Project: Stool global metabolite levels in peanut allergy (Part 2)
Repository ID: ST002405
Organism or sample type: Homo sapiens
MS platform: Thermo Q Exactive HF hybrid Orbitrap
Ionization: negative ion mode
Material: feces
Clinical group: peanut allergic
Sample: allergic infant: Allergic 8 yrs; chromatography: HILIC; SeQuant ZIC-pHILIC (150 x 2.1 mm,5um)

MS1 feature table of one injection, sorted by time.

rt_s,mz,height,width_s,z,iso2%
373,113.5616,6.4e4,14,-,-
373,129.0550,6.0e4,11,-,-
373,241.0830,4.7e4,14,-,-
375,254.0667,1.3e5,26,-,-
375,218.1234,1.1e5,10,-,-
375,155.0012,1.1e5,11,-,-
375,349.0774,1.0e5,16,-,-
375,185.0450,9.8e4,30,-,-
375,255.0982,6.8e4,22,-,-
375,311.1359,6.6e4,28,-,-
375,116.0708,6.1e4,25,-,-
375,275.0770,5.9e4,8,-,-
375,207.0495,5.9e4,14,-,-
375,156.0662,5.5e4,12,-,-
375,136.0807,5.3e4,7,-,-
375,141.0546,4.7e4,13,-,-
376,177.0397,1.6e5,18,-,-
376,87.0078,1.2e5,7,-,-
376,218.1627,1.2e5,18,-,-
376,175.0241,1.1e5,22,-,-
376,157.1228,1.0e5,15,-,-
376,221.0233,8.0e4,23,-,-
376,87.0590,6.4e4,19,-,-
376,127.0394,4.8e4,33,-,-
376,175.1022,4.8e4,12,-,-
376,270.0440,4.6e4,9,-,-
378,258.1459,2.0e5,41,-,-
378,218.0446,1.5e5,23,-,-
378,130.0867,8.7e4,27,-,-
378,159.0294,8.7e4,26,-,-
378,186.0712,7.1e4,10,-,-
378,239.1033,7.1e4,30,-,-
378,145.0791,5.7e4,18,-,-
378,90.9704,5.5e4,18,-,-
378,128.0345,5.2e4,14,-,-
378,182.0274,5.1e4,15,-,-
378,160.7609,4.9e4,11,-,-
379,221.0926,1.4e5,18,-,-
379,71.0128,1.0e5,18,-,-
379,272.0413,1.0e5,17,-,-
379,161.0447,9.8e4,11,-,-
379,122.0240,9.5e4,14,-,-
379,227.0557,9.3e4,70,-,-
379,124.0058,8.6e4,18,-,-
379,226.1079,7.8e4,25,-,-
379,230.1023,7.7e4,27,-,-
379,172.0612,7.6e4,11,-,-
379,317.6341,6.8e4,7,-,-
379,119.0164,6.1e4,12,-,-
379,151.7549,6.0e4,14,-,-
379,165.0552,5.6e4,19,-,-
380,281.0988,2.7e5,22,-,-
380,437.2139,2.4e5,19,1,-
380,124.0067,1.6e5,15,-,-
380,177.0762,1.1e5,22,-,-
380,139.0064,9.2e4,15,-,-
380,114.0678,8.2e4,7,-,-
380,163.0606,7.4e4,7,-,-
380,372.2138,7.3e4,29,-,-
380,155.0015,7.3e4,9,-,-
380,315.1274,6.9e4,21,-,-
380,155.0708,6.8e4,21,-,-
380,136.0808,6.3e4,17,-,-
380,254.0673,6.3e4,7,-,-
380,171.0656,5.8e4,29,-,-
380,231.1306,5.3e4,16,-,-
380,206.1028,5.1e4,6,-,-
380,146.0816,4.9e4,13,-,-
380,170.0817,4.7e4,14,-,-
382,142.0503,3.1e5,21,-,-
382,110.9571,2.8e5,11,-,-
382,174.0554,2.7e5,14,-,-
382,129.0186,1.9e5,14,-,-
382,177.0400,1.9e5,8,-,-
382,209.0815,1.7e5,15,-,-
382,288.1563,1.4e5,26,-,-
382,151.0827,8.6e4,21,-,-
382,424.1820,7.2e4,17,-,-
382,145.0795,6.2e4,10,-,-
382,317.6523,5.2e4,4,-,-
382,267.0875,4.3e4,23,-,-
383,243.0808,1.7e5,19,-,-
383,218.0464,1.3e5,15,-,-
383,107.0596,1.2e5,9,-,-
383,147.0655,9.7e4,11,-,-
383,244.0282,9.4e4,17,-,-
383,210.0881,7.6e4,19,-,-
383,260.1136,7.4e4,25,-,-
383,226.0831,6.2e4,23,-,-
383,87.0297,6.0e4,20,-,-
383,178.0866,5.8e4,32,-,-
383,349.1657,5.7e4,11,-,-
383,88.0390,5.6e4,13,-,-
383,212.0925,5.5e4,13,-,-
383,202.0719,5.4e4,41,-,-
383,154.0867,5.0e4,22,-,-
383,315.1676,4.9e4,9,-,-
385,229.0979,2.8e5,28,-,-
385,134.0465,2.8e5,21,-,-
385,244.1300,1.8e5,25,-,-
385,201.0404,1.2e5,12,-,-
385,210.1255,9.5e4,38,-,-
385,233.1028,8.9e4,41,-,-
385,331.1036,6.0e4,14,-,-
385,155.0340,4.6e4,15,-,-
385,128.0344,4.5e4,67,-,-
386,125.0349,2.9e5,23,-,-
386,635.2717,2.6e5,31,-,-
386,135.0305,1.9e5,6,-,-
386,197.0559,1.5e5,23,-,-
386,242.1031,1.1e5,20,-,-
386,213.0766,1.0e5,37,-,-
386,155.0345,8.2e4,11,-,-
386,204.0874,8.0e4,25,-,-
386,285.0980,6.0e4,64,-,-
386,112.0520,5.9e4,10,-,-
386,137.0791,5.7e4,10,-,-
386,166.0502,5.0e4,13,-,-
386,156.0783,4.8e4,13,-,-
386,290.1248,4.4e4,38,-,-
387,115.0756,2.0e5,21,-,-
387,141.0551,1.2e5,30,-,-
387,117.0549,8.5e4,18,-,-
387,594.2604,8.0e4,16,-,-
387,156.0296,7.3e4,14,-,-
387,159.7548,6.8e4,19,-,-
387,150.0557,6.7e4,17,-,-
387,183.0355,5.1e4,16,-,-
389,206.0454,2.2e5,17,-,-
389,317.1505,1.3e5,45,-,-
389,296.6265,9.6e4,24,-,-
389,116.0708,8.8e4,14,-,-
389,122.0242,8.4e4,11,-,-
389,230.1032,7.4e4,19,-,-
389,200.0557,7.0e4,15,-,-
389,235.1182,5.5e4,20,-,-
389,282.1103,4.7e4,38,-,-
390,215.1286,2.2e5,22,-,-
390,135.0306,1.9e5,10,-,-
390,107.0598,1.9e5,19,-,-
390,197.0566,1.5e5,23,-,-
390,184.0431,7.9e4,17,-,-
390,160.4268,7.4e4,11,-,-
390,129.0914,6.3e4,16,-,-
390,146.0815,5.7e4,8,-,-
390,261.1343,5.6e4,14,-,-
390,158.0900,5.6e4,7,-,-
390,592.2446,5.6e4,28,-,-
390,131.0539,4.9e4,13,-,-
390,224.0562,4.7e4,17,-,-
390,114.9355,4.7e4,28,-,-
390,143.0706,4.5e4,15,-,-
390,170.0453,4.4e4,24,-,-
391,240.0875,1.0e5,25,-,-
391,136.0811,9.5e4,16,-,-
391,156.0298,7.7e4,9,-,-
391,92.0208,5.5e4,10,-,-
391,210.0409,5.2e4,16,-,-
391,95.9793,4.9e4,10,-,-
391,302.0650,4.4e4,7,-,-
393,115.0756,2.5e5,42,-,-
393,317.1323,1.7e5,32,2,-
393,225.1129,1.5e5,30,-,-
393,143.1072,1.3e5,66,-,-
393,88.0476,8.4e4,36,-,-
393,206.1230,6.9e4,41,-,-
393,213.0882,6.4e4,16,-,-
393,273.1711,5.7e4,19,-,-
393,210.0401,5.4e4,20,-,-
393,146.0818,5.3e4,11,-,-
393,135.0728,4.7e4,16,-,-
393,153.0666,4.7e4,13,-,-
393,98.0238,4.5e4,32,-,-
394,243.0873,3.1e5,26,1,-
394,244.1189,1.7e5,28,-,-
394,208.0612,1.6e5,19,-,-
394,169.0502,1.0e5,22,-,-
394,84.9502,1.0e5,12,-,-
394,88.0394,8.4e4,25,-,-
394,222.0769,8.2e4,20,-,-
394,96.9688,7.5e4,20,-,-
394,295.6185,7.2e4,25,-,-
394,459.2250,6.9e4,30,-,-
394,129.0550,6.6e4,34,-,-
394,143.0709,5.9e4,28,-,-
394,93.0000,5.5e4,9,-,-
394,197.0453,5.1e4,17,-,-
394,198.0880,4.6e4,23,-,-
396,251.0783,1.6e5,22,-,-
396,190.0175,1.6e5,16,-,-
396,295.1372,1.4e5,22,2,-
396,135.0446,1.3e5,11,-,-
396,229.1082,9.4e4,39,-,-
396,166.0505,8.1e4,18,-,-
396,174.1133,6.7e4,22,-,-
396,240.0986,6.2e4,30,-,-
396,168.0661,5.2e4,22,-,-
396,163.0397,5.0e4,12,-,-
396,272.0859,4.8e4,52,-,-
397,117.0549,2.0e5,43,-,-
397,224.0928,7.5e4,17,-,-
399,116.0709,9.7e4,18,-,-
399,636.2753,9.5e4,31,-,-
399,145.0502,9.1e4,14,-,-
399,227.0560,5.7e4,37,-,-
399,544.1760,5.1e4,29,-,-
399,183.0773,5.0e4,9,-,-
399,167.0457,4.7e4,9,-,-
399,156.0664,4.5e4,9,-,-
399,158.0818,4.5e4,16,-,-
400,169.0614,2.2e5,15,-,-
400,181.0943,1.3e5,7,-,-
400,181.0073,1.2e5,11,-,-
400,271.5843,1.1e5,39,-,-
400,169.0505,8.3e4,12,-,-
400,137.0793,8.2e4,15,-,-
400,93.0005,7.1e4,20,-,-
400,314.1248,7.1e4,33,-,-
400,271.1551,6.9e4,47,-,-
400,122.0240,6.4e4,17,-,-
400,236.0563,5.0e4,19,-,-
400,173.0926,4.9e4,9,-,-
402,121.0288,1.1e5,28,-,-
402,88.0395,7.5e4,9,-,-
402,191.0196,4.5e4,24,-,-
404,207.5198,1.2e5,22,-,-
404,195.0772,9.4e4,20,-,-
404,144.0297,9.0e4,23,-,-
404,216.0881,7.9e4,14,-,-
404,99.0076,5.3e4,15,-,-
404,182.0455,4.9e4,36,-,-
405,135.0446,7.4e4,8,-,-
405,144.1022,5.8e4,12,-,-
405,200.0929,5.2e4,12,-,-
406,144.0661,1.5e5,23,-,-
406,257.0820,7.6e4,25,-,-
406,143.0344,5.7e4,11,-,-
406,90.9703,5.1e4,31,-,-
406,131.0342,4.8e4,11,-,-
408,103.0391,3.1e5,17,-,-
409,142.0504,2.3e5,26,-,-
409,116.0709,1.1e5,17,-,-
409,130.0867,8.0e4,30,-,-
409,144.1025,6.6e4,16,-,-
409,135.0732,6.4e4,32,-,-
409,201.0406,6.2e4,10,-,-
409,160.0401,5.9e4,19,-,-
409,112.0225,5.4e4,30,-,-
411,207.0871,1.7e5,30,-,-
411,245.0931,8.0e4,17,-,-
411,135.0445,6.6e4,23,-,-
413,125.0349,2.9e5,29,-,-
413,157.0613,1.1e5,28,-,-
413,121.0287,9.4e4,10,-,-
413,234.0980,9.2e4,25,-,-
413,258.0983,7.7e4,51,-,-
413,137.0795,5.4e4,13,-,-
414,306.0578,1.7e5,17,-,-
414,311.1349,1.2e5,22,-,-
414,194.9965,7.3e4,29,-,-
414,152.0348,6.1e4,28,-,-
414,186.0405,5.5e4,19,-,-
414,204.0298,5.0e4,19,-,-
414,227.0565,4.4e4,26,-,-
416,206.0489,8.8e4,20,-,-
416,316.1422,7.0e4,46,-,-
416,96.9687,7.0e4,25,-,-
416,255.0875,6.7e4,24,-,-
416,191.0921,6.4e4,16,-,-
416,226.0830,6.3e4,39,-,-
416,213.0875,5.8e4,47,-,-
416,112.0226,4.6e4,11,-,-
418,216.0874,1.3e5,34,-,-
418,173.0927,1.0e5,25,-,-
418,151.0829,1.0e5,43,-,-
418,184.0722,7.8e4,19,-,-
418,228.0878,7.0e4,48,-,-
418,139.0205,7.0e4,19,-,-
418,138.0555,6.9e4,26,-,-
418,101.0230,6.3e4,11,-,-
418,129.0551,6.2e4,23,-,-
418,832.3592,6.2e4,60,1,-
418,273.0883,5.3e4,23,-,-
418,114.9355,5.2e4,23,-,-
418,85.0140,5.1e4,27,-,-
418,131.0343,5.0e4,28,-,-
418,269.1396,4.7e4,24,-,-
418,166.0754,4.7e4,19,-,-
418,242.1141,4.5e4,23,-,-
418,151.7548,4.4e4,25,-,-
419,142.0867,2.7e5,17,-,-
419,249.0979,2.3e5,22,-,-
419,212.1037,1.5e5,30,-,-
419,276.7816,1.4e5,30,3,-
419,173.0562,1.3e5,12,-,-
419,257.0668,1.2e5,22,-,-
419,415.6757,1.2e5,22,-,-
419,216.0333,1.1e5,17,-,-
419,260.0962,1.1e5,19,-,-
419,121.0287,9.3e4,14,-,-
419,241.0827,7.3e4,27,-,-
419,113.0346,6.2e4,16,-,-
419,179.0431,5.1e4,11,-,-
419,170.0454,4.9e4,20,-,-
419,287.1136,4.7e4,62,-,-
419,161.0816,4.4e4,25,-,-
419,112.0520,4.4e4,25,-,-
419,299.0566,4.4e4,23,-,-
421,189.0401,2.1e5,25,-,-
421,199.0722,1.2e5,20,-,-
421,324.0231,1.1e5,22,-,-
421,147.0448,1.1e5,12,-,-
421,188.0560,9.8e4,25,-,-
421,227.0669,9.6e4,60,-,-
421,190.0714,9.5e4,18,-,-
421,72.9920,7.9e4,17,-,-
421,261.0981,7.0e4,27,-,-
421,279.1087,5.7e4,30,-,-
421,455.2645,5.7e4,30,-,-
421,183.0405,5.6e4,17,-,-
421,113.0235,5.4e4,19,-,-
421,298.1298,5.0e4,11,-,-
421,218.1233,4.9e4,33,-,-
421,163.0245,4.6e4,28,-,-
421,260.1137,4.4e4,34,-,-
421,251.1036,4.4e4,33,-,-
422,233.0664,2.1e5,77,-,-
422,159.0293,1.9e5,24,-,-
422,154.0504,1.2e5,16,-,-
422,115.0393,1.0e5,22,-,-
422,143.0343,8.5e4,26,-,-
422,263.0772,8.4e4,48,-,-
422,358.1981,7.6e4,33,-,-
422,216.0509,7.0e4,20,-,-
422,152.0349,6.5e4,8,-,-
422,232.0823,6.4e4,22,-,-
422,201.0511,6.2e4,28,-,-
422,128.0524,5.4e4,17,-,-
422,113.0349,5.1e4,20,-,-
422,121.5591,5.0e4,16,-,-
424,164.1084,2.8e5,14,1,-
424,164.0327,2.7e5,15,-,-
424,149.5725,2.5e5,22,-,-
424,179.0458,1.8e5,20,-,-
424,254.0670,1.5e5,17,-,-
424,263.1401,1.5e5,21,-,-
424,165.0411,1.3e5,15,-,-
424,414.6681,1.2e5,44,2,-
424,344.1827,1.1e5,22,-,-
424,147.0444,1.1e5,15,-,-
424,212.0562,1.0e5,39,-,-
424,232.1189,9.5e4,26,-,-
424,284.1245,8.5e4,31,-,-
424,181.0613,8.5e4,30,-,-
424,200.0923,7.8e4,46,-,-
424,220.0825,7.1e4,23,-,-
424,96.9687,6.9e4,39,-,-
424,239.1134,6.4e4,17,-,-
424,136.0336,6.3e4,14,-,-
424,245.0778,6.1e4,17,-,-
424,153.0663,5.5e4,20,-,-
424,291.1085,5.4e4,38,-,-
424,157.0503,5.2e4,11,-,-
424,270.5763,5.1e4,29,-,-
424,231.0985,4.9e4,22,-,-
424,165.0682,4.9e4,20,-,-
424,246.0979,4.7e4,44,-,-
424,223.0333,4.6e4,19,-,-
424,171.0294,4.6e4,20,-,-
425,323.0983,1.1e5,22,-,-
425,243.1713,1.1e5,24,-,-
425,99.0078,1.1e5,25,-,-
425,129.0549,7.9e4,11,-,-
425,272.1140,6.7e4,28,-,-
425,158.0452,6.5e4,35,-,-
425,830.3434,6.1e4,42,-,-
425,272.0412,5.7e4,18,-,-
425,171.0405,5.6e4,9,-,-
425,141.0185,5.2e4,16,-,-
425,302.1444,5.0e4,8,-,-
425,142.0504,4.8e4,12,-,-
425,90.0266,4.7e4,12,-,-
425,245.1029,4.6e4,32,-,-
427,171.0658,1.9e5,25,-,-
427,205.1151,6.0e4,54,-,-
428,203.1033,3.0e5,25,-,-
428,248.1139,2.4e5,21,-,-
428,93.0335,2.0e5,88,-,-
428,276.1094,1.2e5,23,3,-
428,150.0659,1.1e5,16,-,-
428,116.0709,9.1e4,16,-,-
428,253.0828,8.8e4,22,-,-
428,89.0383,8.7e4,23,-,-
428,115.0392,8.2e4,13,-,-
428,129.0914,5.3e4,54,-,-
428,172.1011,4.7e4,21,-,-
428,124.0397,4.6e4,36,-,-
430,166.0538,2.2e5,138,-,-
430,213.0072,2.0e5,16,-,-
430,200.0560,1.4e5,28,-,-
